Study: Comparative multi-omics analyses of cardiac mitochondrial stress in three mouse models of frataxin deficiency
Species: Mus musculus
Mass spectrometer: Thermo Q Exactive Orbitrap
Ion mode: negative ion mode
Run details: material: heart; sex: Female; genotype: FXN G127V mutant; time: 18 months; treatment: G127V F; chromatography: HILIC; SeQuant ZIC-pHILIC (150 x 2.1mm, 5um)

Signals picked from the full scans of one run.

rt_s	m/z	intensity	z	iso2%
746	136.015	1.6e4	-	-
747	539.067	5.0e4	-	-
747	717.068	3.0e4	-	-
747	557.076	3.0e4	-	-
747	488.059	2.4e4	-	-
747	125.900	2.3e4	-	-
747	112.012	2.1e4	-	-
747	188.035	1.9e4	-	-
747	144.045	1.9e4	-	-
747	110.001	1.9e4	-	-
747	169.098	1.7e4	-	-
748	439.049	7.5e4	-	-
748	290.034	6.6e4	-	-
748	193.035	4.1e4	-	-
748	231.027	2.8e4	-	-
748	204.999	1.9e4	-	-
748	793.100	1.8e4	-	-
748	208.054	1.7e4	-	-
748	190.051	1.5e4	-	-
749	466.998	6.5e4	-	-
749	577.059	6.1e4	-	-
749	316.034	5.6e4	-	-
749	401.025	3.7e4	-	-
749	252.018	3.5e4	-	-
749	125.044	2.1e4	-	-
749	191.046	1.6e4	-	-
749	197.045	1.6e4	-	-
749	127.034	1.6e4	-	-
751	298.024	1.1e5	-	-
751	564.975	6.4e4	-	-
751	242.047	6.4e4	-	-
751	446.056	4.6e4	-	-
751	245.012	4.5e4	-	-
751	459.031	3.8e4	-	-
751	175.051	2.2e4	-	-
751	169.025	1.9e4	-	-
752	640.970	8.1e4	-	-
752	322.000	7.2e4	-	-
752	298.069	6.3e4	-	-
752	662.952	5.7e4	-	-
752	366.960	4.6e4	-	-
752	523.998	4.1e4	-	-
752	199.022	3.4e4	-	-
752	190.966	3.1e4	-	-
752	353.052	2.5e4	-	-
752	760.928	2.5e4	-	-
753	203.104	1.1e5	-	-
753	138.980	9.5e4	-	-
753	424.965	8.9e4	-	-
753	194.935	8.8e4	-	-
753	236.978	6.6e4	-	-
753	236.957	6.0e4	-	-
753	189.051	5.5e4	-	-
753	168.030	5.2e4	-	-
753	738.947	5.1e4	-	-
753	96.965	4.7e4	-	-
753	96.963	2.8e4	-	-
753	301.080	2.7e4	-	-
754	154.975	7.1e4	-	-
754	237.989	5.7e4	-	-
754	238.981	4.2e4	-	-
754	96.960	2.3e4	-	-
756	165.067	3.8e4	-	-
756	245.006	3.7e4	-	-
756	126.056	3.1e4	-	-
756	160.061	2.3e4	-	-
756	253.092	1.9e4	-	-
756	308.057	1.2e4	-	-
757	129.092	3.7e4	-	-
757	415.845	3.6e4	-	-
757	496.863	3.1e4	-	-
757	448.911	2.1e4	-	-
757	316.869	1.8e4	-	-
757	128.018	1.2e4	-	-
758	134.943	1.1e5	-	-
758	322.044	1.1e5	-	-
758	117.030	5.7e4	-	-
758	141.019	5.3e4	-	-
758	117.009	5.2e4	-	-
758	131.091	4.3e4	-	-
758	273.038	3.8e4	-	-
758	190.026	2.2e4	-	-
758	215.002	1.3e4	-	-
759	158.925	1.1e5	-	-
759	156.991	1.1e5	-	-
759	534.803	5.6e4	-	-
759	420.021	4.9e4	-	-
759	392.904	4.2e4	-	-
759	89.007	3.5e4	-	-
759	116.992	2.4e4	-	-
759	180.041	2.3e4	-	-
759	152.071	1.2e4	-	-
761	117.053	1.1e5	-	-
761	684.830	8.0e4	-	-
761	782.806	5.0e4	-	-
761	194.875	4.7e4	-	-
761	114.030	2.3e4	-	-
761	181.050	2.2e4	-	-
762	114.936	7.4e4	-	-
762	96.945	6.8e4	-	-
